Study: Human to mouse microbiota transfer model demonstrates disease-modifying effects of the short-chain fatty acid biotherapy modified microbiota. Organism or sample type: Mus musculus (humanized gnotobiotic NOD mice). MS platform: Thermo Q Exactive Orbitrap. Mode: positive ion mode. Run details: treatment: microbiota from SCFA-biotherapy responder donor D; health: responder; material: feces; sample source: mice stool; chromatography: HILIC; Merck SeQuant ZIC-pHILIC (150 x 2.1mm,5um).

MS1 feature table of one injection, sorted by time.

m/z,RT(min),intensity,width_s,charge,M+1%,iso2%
182.0488,7.90,1.2e6,15,-,-,-
357.2141,7.90,1.2e6,26,-,-,-
598.1777,7.90,1.1e6,24,-,-,-
269.1623,7.92,4.2e6,20,-,-,-
455.1165,7.92,3.1e6,15,-,-,-
300.1434,7.92,3.1e6,34,-,-,-
260.0921,7.92,3.0e6,19,-,-,-
333.1574,7.92,2.3e6,15,-,-,-
397.1131,7.92,1.5e6,40,-,-,-
124.0301,7.92,1.5e6,15,-,-,-
190.0869,7.92,1.4e6,16,-,-,-
198.0878,7.93,4.5e6,16,-,-,-
293.0637,7.93,4.0e6,14,-,-,-
173.0926,7.93,3.0e6,13,-,-,-
210.0875,7.93,1.4e6,22,-,-,-
238.1442,7.95,4.3e6,15,-,-,-
194.1181,7.95,3.2e6,20,-,-,-
214.0712,7.95,2.8e6,34,-,-,-
245.1013,7.95,2.2e6,24,-,-,-
268.1545,7.95,1.6e6,14,-,-,-
322.2132,7.95,1.2e6,20,-,-,-
209.1030,7.95,1.2e6,21,-,-,-
350.1713,7.95,1.1e6,6,-,-,-
556.1558,7.96,3.7e6,15,-,-,-
120.0559,7.96,2.9e6,13,-,-,-
159.0768,7.96,2.0e6,11,-,-,-
196.0610,7.96,1.9e6,30,-,-,-
234.0434,7.96,1.9e6,13,-,-,-
300.1074,7.96,1.7e6,21,-,-,-
414.1400,7.96,1.6e6,33,-,-,-
227.0930,7.96,1.6e6,33,-,-,-
261.1451,7.96,1.4e6,39,-,-,-
154.0614,7.96,1.4e6,23,-,-,-
388.1597,7.96,1.3e6,19,-,-,-
308.1347,7.96,1.3e6,18,-,-,-
245.1501,7.96,1.2e6,74,-,-,-
294.1187,7.96,1.2e6,12,-,-,-
195.0767,7.96,1.2e6,15,-,-,-
261.0969,7.96,1.2e6,20,-,-,-
598.2877,7.96,1.2e6,16,-,-,-
277.0741,7.96,1.1e6,10,-,-,-
223.1445,7.96,1.1e6,13,-,-,-
190.1443,7.98,5.1e6,34,-,-,-
228.1075,7.98,5.0e6,85,1,14,-
290.1718,7.98,2.2e6,38,-,-,-
154.0979,7.98,1.6e6,13,-,-,-
329.1710,7.98,1.4e6,39,-,-,-
400.1595,7.98,1.2e6,31,-,-,-
301.0857,7.99,3.4e6,19,-,-,-
130.0866,7.99,1.7e6,32,-,-,-
286.1766,7.99,1.7e6,50,-,-,-
384.1771,7.99,1.5e6,7,-,-,-
335.1367,7.99,1.3e6,18,-,-,-
208.1338,7.99,1.1e6,14,-,-,-
189.0876,8.01,3.1e6,12,-,-,-
331.1983,8.01,1.8e6,30,-,-,-
220.1085,8.01,1.8e6,24,-,-,-
338.1234,8.01,1.5e6,27,-,-,-
183.0770,8.01,1.4e6,31,-,-,-
390.1879,8.01,1.3e6,8,-,-,-
124.0269,8.01,1.2e6,10,-,-,-
306.1559,8.01,1.1e6,19,-,-,-
282.1093,8.02,2.0e6,28,-,-,-
211.1191,8.02,1.9e6,14,-,-,-
394.1979,8.02,1.7e6,39,-,-,-
270.1095,8.02,1.5e6,18,-,-,-
124.0496,8.02,1.5e6,12,-,-,-
435.1787,8.02,1.5e6,35,-,-,-
358.1491,8.02,1.2e6,33,-,-,-
240.1438,8.02,1.2e6,19,-,-,-
397.1720,8.02,1.1e6,9,-,-,-
224.0594,8.04,4.8e6,23,-,-,-
408.2137,8.04,1.7e6,45,-,-,-
141.0661,8.04,1.6e6,27,-,-,-
399.1872,8.04,1.5e6,24,-,-,-
192.0949,8.04,1.3e6,6,-,-,-
190.1271,8.04,1.3e6,47,-,-,-
265.1172,8.05,5.5e6,23,-,-,-
237.0871,8.05,5.2e6,32,-,-,-
213.1074,8.05,3.5e6,46,-,-,-
316.1526,8.05,3.4e6,60,-,-,-
268.1044,8.05,3.1e6,11,-,-,-
318.0975,8.05,3.0e6,17,-,-,-
405.1064,8.05,2.7e6,10,-,-,-
192.0479,8.05,2.3e6,12,-,-,-
118.0653,8.05,1.9e6,13,-,-,-
96.0445,8.05,1.7e6,9,-,-,-
132.0446,8.05,1.7e6,14,-,-,-
318.1552,8.05,1.2e6,24,-,-,-
292.1396,8.05,1.2e6,9,-,-,-
210.0767,8.07,4.4e6,36,-,-,-
128.0495,8.07,3.8e6,14,-,-,-
209.0926,8.07,2.0e6,44,-,-,-
169.0764,8.07,1.6e6,14,-,-,-
238.0824,8.07,1.4e6,10,-,-,-
264.0988,8.08,2.0e6,14,-,-,-
187.0800,8.08,1.1e6,14,-,-,-
327.1023,8.08,1.1e6,29,-,-,-
175.0589,8.10,3.2e6,14,-,-,-
440.1434,8.10,2.6e6,16,-,-,-
314.1594,8.10,1.3e6,44,-,-,-
239.1393,8.11,5.6e6,18,-,-,-
320.1824,8.11,1.6e6,27,-,-,-
208.1089,8.11,1.4e6,22,-,-,-
228.1347,8.13,3.8e6,14,-,-,-
302.1370,8.13,2.0e6,50,-,-,-
113.0347,8.13,1.9e6,12,-,-,-
380.1829,8.13,1.7e6,16,-,-,-
342.1186,8.13,1.3e6,67,-,-,-
228.1235,8.14,4.4e6,60,-,-,-
187.1278,8.14,3.9e6,14,-,-,-
141.1138,8.14,1.2e6,6,-,-,-
168.0660,8.16,4.7e6,16,-,-,-
377.1710,8.16,4.2e6,15,1,39,-
298.1475,8.16,2.4e6,84,-,-,-
236.1284,8.16,1.6e6,60,-,-,-
578.3303,8.16,1.5e6,44,-,-,-
150.0552,8.16,1.4e6,17,-,-,-
207.0760,8.16,1.1e6,14,-,-,-
228.0983,8.17,3.7e6,16,-,-,-
187.0719,8.17,2.4e6,11,-,-,-
304.1656,8.17,2.1e6,16,-,-,-
164.1074,8.17,1.8e6,16,-,-,-
257.1018,8.17,1.8e6,20,-,-,-
217.0712,8.17,1.8e6,19,-,-,-
419.1643,8.17,1.7e6,15,-,-,-
219.1061,8.17,1.6e6,37,-,-,-
192.1385,8.17,1.4e6,13,-,-,-
378.1492,8.17,1.2e6,14,-,-,-
366.1788,8.19,3.3e6,25,1,37,-
264.0867,8.19,1.7e6,32,-,-,-
220.1373,8.19,1.5e6,47,-,-,-
286.3109,8.19,1.2e6,57,-,-,-
232.1547,8.20,2.3e6,19,-,-,-
267.0974,8.20,2.2e6,44,-,-,-
280.1296,8.20,1.6e6,22,-,-,-
461.2293,8.20,1.5e6,18,-,-,-
269.1492,8.22,4.9e6,33,-,-,-
167.0820,8.22,1.5e6,38,-,-,-
410.1939,8.22,1.2e6,7,-,-,-
309.0967,8.22,1.1e6,13,-,-,-
377.1458,8.23,5.8e6,21,-,-,-
241.1180,8.23,5.6e6,57,-,-,-
259.0748,8.23,4.0e6,23,-,-,-
287.0696,8.23,2.8e6,15,-,-,-
221.0944,8.23,2.4e6,42,-,-,-
248.1034,8.23,2.1e6,42,-,-,-
260.0782,8.23,1.5e6,15,-,-,-
243.1071,8.23,1.5e6,17,-,-,-
308.1125,8.23,1.4e6,16,-,-,-
169.0977,8.23,1.2e6,13,-,-,-
402.1514,8.23,1.2e6,8,-,-,-
313.1189,8.25,4.0e6,16,-,-,-
184.1087,8.25,1.2e6,37,-,-,-
227.0939,8.25,1.1e6,10,-,-,-
252.1094,8.26,5.2e6,15,-,-,-
322.1767,8.28,2.9e6,20,-,-,-
155.0794,8.28,2.2e6,11,-,-,-
351.1549,8.28,1.8e6,20,-,-,-
247.1088,8.28,1.4e6,37,-,-,-
301.1763,8.29,1.5e6,52,-,-,-
258.0797,8.29,1.3e6,17,-,-,-
421.2452,8.29,1.1e6,17,-,-,-
176.0922,8.31,5.9e6,15,-,-,-
224.1398,8.31,4.6e6,36,-,-,-
254.1142,8.31,2.9e6,26,-,-,-
453.1989,8.31,1.8e6,21,-,-,-
352.1989,8.32,5.1e6,19,-,-,-
282.1327,8.32,3.0e6,29,-,-,-
283.1049,8.32,1.5e6,16,-,-,-
294.1452,8.34,1.5e6,33,-,-,-
264.1455,8.34,1.5e6,29,-,-,-
370.1717,8.34,1.3e6,4,-,-,-
390.1875,8.34,1.2e6,25,-,-,-
246.1339,8.35,5.4e6,41,-,-,-
203.0899,8.35,4.5e6,15,-,-,-
200.1034,8.35,2.3e6,15,-,-,-
373.2335,8.35,1.7e6,47,-,-,-
163.0969,8.35,1.6e6,14,-,-,-
354.2144,8.35,1.4e6,16,-,-,-
380.1923,8.35,1.4e6,17,-,-,-
220.0976,8.35,1.3e6,20,-,-,-
383.1817,8.35,1.2e6,24,-,-,-
151.0619,8.35,1.2e6,15,-,-,-
409.2155,8.35,1.2e6,14,-,-,-
181.1075,8.37,5.4e6,14,-,-,-
145.0862,8.37,5.1e6,13,-,-,-
217.1188,8.37,3.0e6,28,-,-,-
189.0956,8.37,1.2e6,70,-,-,-
294.1189,8.37,1.1e6,17,-,-,-
311.1031,8.38,4.0e6,15,-,-,-
204.0663,8.38,1.4e6,28,-,-,-
157.0863,8.38,1.3e6,37,-,-,-
274.1409,8.38,1.2e6,16,-,-,-
182.1180,8.40,1.7e6,12,-,-,-
598.1768,8.40,1.6e6,25,-,-,-
291.1557,8.40,1.6e6,16,-,-,-
218.0931,8.40,1.5e6,25,-,-,-
178.1068,8.41,2.8e6,19,-,-,-
350.1372,8.41,1.6e6,10,-,-,-
410.1933,8.41,1.4e6,17,-,-,-
261.1644,8.41,1.3e6,41,-,-,-
198.0875,8.41,1.1e6,11,-,-,-
243.0869,8.43,5.5e6,23,-,-,-
324.1580,8.43,4.6e6,81,-,-,-
313.1540,8.43,1.6e6,11,-,-,-
187.0606,8.43,1.5e6,25,-,-,-
304.1186,8.43,1.2e6,62,-,-,-
287.1607,8.44,2.3e6,65,-,-,-
252.0982,8.44,1.2e6,22,-,-,-
154.0502,8.44,1.1e6,29,-,-,-
317.1841,8.46,2.0e6,20,-,-,-
400.1554,8.46,1.1e6,18,-,-,-
184.0974,8.48,4.3e6,20,-,-,-
189.0763,8.48,1.3e6,50,-,-,-
292.1175,8.49,2.7e6,16,-,-,-
169.0612,8.49,2.0e6,15,-,-,-
401.1151,8.49,1.9e6,13,-,-,-
463.1240,8.49,1.6e6,25,-,-,-
229.0694,8.49,1.2e6,26,-,-,-
238.0826,8.51,1.8e6,16,-,-,-
386.1445,8.51,1.1e6,27,-,-,-
226.0827,8.52,4.4e6,27,-,-,-
152.0345,8.52,2.1e6,14,-,-,-
319.1498,8.52,1.6e6,21,-,-,-
209.1289,8.52,1.5e6,31,-,-,-
257.0857,8.52,1.2e6,19,-,-,-
239.0754,8.54,2.3e6,15,-,-,-
166.0503,8.54,2.0e6,15,-,-,-
205.0978,8.54,1.4e6,65,-,-,-
131.0706,8.54,1.1e6,20,-,-,-
565.1669,8.55,1.8e6,16,-,-,-
342.1703,8.55,1.7e6,18,-,-,-
304.0976,8.55,1.4e6,23,-,-,-
256.0649,8.55,1.4e6,40,-,-,-
251.1230,8.55,1.2e6,14,-,-,-
250.0944,8.57,3.2e6,17,-,-,-
341.1349,8.57,1.2e6,17,-,-,-
385.1733,8.57,1.2e6,7,-,-,-
276.1446,8.58,2.7e6,40,-,-,-
376.1949,8.58,2.3e6,15,-,-,-
268.1289,8.60,2.8e6,20,-,-,-
290.1372,8.60,2.8e6,59,-,-,-
283.0881,8.60,2.4e6,17,-,-,-
232.1085,8.60,2.1e6,16,-,-,-
368.1338,8.60,1.3e6,78,-,-,-
335.1237,8.60,1.3e6,28,-,-,-
346.2227,8.60,1.1e6,12,-,-,-
353.1352,8.61,1.1e6,17,-,-,-
118.0864,8.61,1.1e6,54,-,-,-
682.8661,8.61,1.1e6,18,-,-,-
194.0817,8.63,5.7e6,54,-,-,-
170.0924,8.63,4.3e6,17,-,-,-
373.1736,8.63,2.1e6,40,-,-,-
201.1239,8.63,1.4e6,25,-,-,-
289.1186,8.64,2.5e6,18,-,-,-
308.1614,8.64,2.1e6,15,-,-,-
330.1547,8.64,1.7e6,28,-,-,-
267.0414,8.64,1.6e6,23,-,-,-
143.0818,8.64,1.5e6,16,-,-,-
441.1873,8.64,1.4e6,28,-,-,-
241.1022,8.64,1.2e6,10,-,-,-
249.1165,8.64,1.2e6,17,-,-,-
362.1782,8.64,1.1e6,18,-,-,-
278.1245,8.66,2.6e6,49,-,-,-
338.1836,8.66,2.0e6,16,-,-,-
682.3648,8.66,1.4e6,22,-,-,-
337.1391,8.66,1.1e6,9,-,-,-
289.0926,8.67,2.4e6,28,-,-,-
216.0983,8.67,1.9e6,15,-,-,-
309.1082,8.67,1.6e6,24,-,-,-
246.0628,8.67,1.5e6,22,-,-,-
381.1658,8.67,1.2e6,24,-,-,-
352.1609,8.67,1.2e6,15,-,-,-
164.0922,8.69,3.0e6,16,-,-,-
453.2359,8.69,1.1e6,22,-,-,-
220.0822,8.70,3.9e6,14,-,-,-
218.0487,8.70,1.9e6,10,-,-,-
145.0611,8.70,1.2e6,12,-,-,-
221.1218,8.72,3.5e6,39,-,-,-
268.1044,8.72,2.5e6,15,-,-,-
329.1841,8.72,1.1e6,11,-,-,-
181.0980,8.72,1.1e6,68,-,-,-
180.0749,8.73,2.6e6,14,-,-,-
197.0650,8.73,2.2e6,11,-,-,-
197.1291,8.73,1.9e6,14,-,-,-
387.1794,8.73,1.6e6,19,-,-,-
399.1852,8.73,1.4e6,15,-,-,-
266.1869,8.73,1.2e6,15,-,-,-
229.1436,8.73,1.1e6,41,-,-,-
243.1178,8.75,1.7e6,32,-,-,-
347.1934,8.75,1.4e6,54,-,-,-
202.0715,8.75,1.2e6,28,-,-,-
388.1601,8.75,1.2e6,45,-,-,-
268.0934,8.75,1.2e6,25,-,-,-
246.1453,8.76,5.5e6,48,-,-,-
324.1292,8.76,2.4e6,19,-,-,-
444.2096,8.76,1.9e6,39,-,-,-
196.1085,8.76,1.9e6,16,-,-,-
373.2813,8.76,1.5e6,31,-,-,-
300.1071,8.76,1.5e6,15,-,-,-
320.1481,8.76,1.3e6,16,-,-,-
281.0774,8.76,1.3e6,27,-,-,-
167.0568,8.76,1.1e6,16,-,-,-
284.1486,8.78,3.9e6,57,-,-,-
168.1023,8.78,1.7e6,18,-,-,-
216.0694,8.78,1.6e6,12,-,-,-
291.1351,8.78,1.3e6,64,-,-,-
344.2068,8.78,1.2e6,15,-,-,-
356.1330,8.78,1.2e6,26,-,-,-
202.1080,8.79,5.1e6,100,-,-,-
302.1224,8.79,2.4e6,22,-,-,-
188.0382,8.79,1.8e6,15,-,-,-
308.1973,8.79,1.5e6,45,-,-,-
400.1834,8.81,1.3e6,37,-,-,-
280.1294,8.82,3.0e6,16,-,-,-
465.1899,8.82,1.4e6,25,-,-,-
229.0983,8.84,5.6e6,18,-,-,-
382.1134,8.84,2.4e6,18,-,-,-
367.1494,8.84,1.4e6,23,-,-,-
448.2175,8.85,1.8e6,16,-,-,-
225.0873,8.85,1.7e6,45,-,-,-
244.0983,8.85,1.6e6,15,-,-,-
299.1365,8.85,1.2e6,17,-,-,-
324.1083,8.85,1.1e6,22,-,-,-
380.1814,8.85,1.1e6,26,-,-,-
378.1702,8.87,1.6e6,50,-,-,-
210.0973,8.88,3.1e6,14,-,-,-
126.0915,8.88,2.1e6,19,-,-,-
156.0769,8.88,2.1e6,21,-,-,-
255.0862,8.88,1.1e6,38,-,-,-
224.1286,8.90,2.9e6,15,-,-,-
279.0959,8.90,1.8e6,20,-,-,-
357.1652,8.90,1.8e6,32,-,-,-
204.0443,8.90,1.5e6,11,-,-,-
185.0926,8.91,5.6e6,22,-,-,-
208.0974,8.91,4.9e6,25,-,-,-
304.1394,8.91,4.5e6,24,-,-,-
204.0871,8.91,4.2e6,19,-,-,-
214.0714,8.91,3.2e6,17,-,-,-
136.0760,8.91,2.3e6,17,-,-,-
343.1497,8.91,2.3e6,21,-,-,-
238.0934,8.91,1.7e6,16,-,-,-
330.1183,8.91,1.7e6,25,-,-,-
331.1293,8.91,1.6e6,32,-,-,-
360.1286,8.91,1.5e6,19,-,-,-
396.1777,8.91,1.2e6,35,-,-,-
127.0585,8.93,1.8e6,54,-,-,-
314.1593,8.93,1.4e6,31,-,-,-
215.1393,8.96,5.8e6,33,-,-,-
130.1593,8.96,5.4e6,45,-,-,-
128.0708,8.96,4.2e6,50,-,-,-
387.1875,8.96,3.0e6,19,-,-,-
276.1205,8.96,2.2e6,63,-,-,-
430.1944,8.96,1.3e6,43,-,-,-
318.0981,8.96,1.3e6,24,-,-,-
334.1493,8.96,1.2e6,66,-,-,-
195.1134,8.98,1.2e6,30,-,-,-
283.0800,8.98,1.2e6,24,-,-,-
260.0922,8.99,5.7e6,17,-,-,-
286.1598,8.99,2.1e6,18,-,-,-
440.1770,8.99,1.4e6,42,-,-,-
399.1775,8.99,1.4e6,18,-,-,-
341.1476,8.99,1.2e6,34,-,-,-
294.0973,8.99,1.2e6,17,-,-,-
233.1133,9.01,2.2e6,65,-,-,-
312.1441,9.01,2.0e6,30,-,-,-
332.1334,9.01,1.6e6,69,-,-,-
381.1671,9.01,1.4e6,5,-,-,-
161.0924,9.01,1.1e6,14,-,-,-
383.1455,9.01,1.1e6,10,-,-,-
301.1395,9.02,2.2e6,42,-,-,-
324.1426,9.02,1.6e6,6,-,-,-
292.1910,9.02,1.5e6,19,-,-,-
181.0724,9.02,1.5e6,13,-,-,-
277.1183,9.04,2.8e6,43,-,-,-
301.1223,9.04,1.5e6,17,-,-,-
167.0931,9.04,1.2e6,14,-,-,-
394.1619,9.04,1.2e6,29,-,-,-
240.1345,9.04,1.1e6,29,-,-,-
99.0554,9.05,2.5e6,10,-,-,-
338.1231,9.05,1.2e6,65,-,-,-
230.1501,9.07,5.8e6,17,-,-,-
210.0878,9.07,4.4e6,25,-,-,-
126.0662,9.07,3.2e6,18,-,-,-
333.1441,9.07,1.6e6,26,-,-,-
259.0802,9.07,1.3e6,26,-,-,-
281.1255,9.08,1.8e6,24,-,-,-
332.1711,9.08,1.7e6,28,-,-,-
382.2082,9.08,1.2e6,22,-,-,-
384.1770,9.10,5.0e6,19,-,-,-
234.0768,9.10,4.8e6,30,1,17,-
117.0548,9.10,3.4e6,35,-,-,-
201.0875,9.10,2.4e6,31,-,-,-
394.1980,9.10,1.4e6,55,-,-,-
361.1395,9.10,1.3e6,68,-,-,-
350.1441,9.10,1.2e6,24,-,-,-
341.2631,9.10,1.2e6,33,-,-,-
231.1141,9.11,4.3e6,20,-,-,-
245.1130,9.13,3.7e6,27,-,-,-
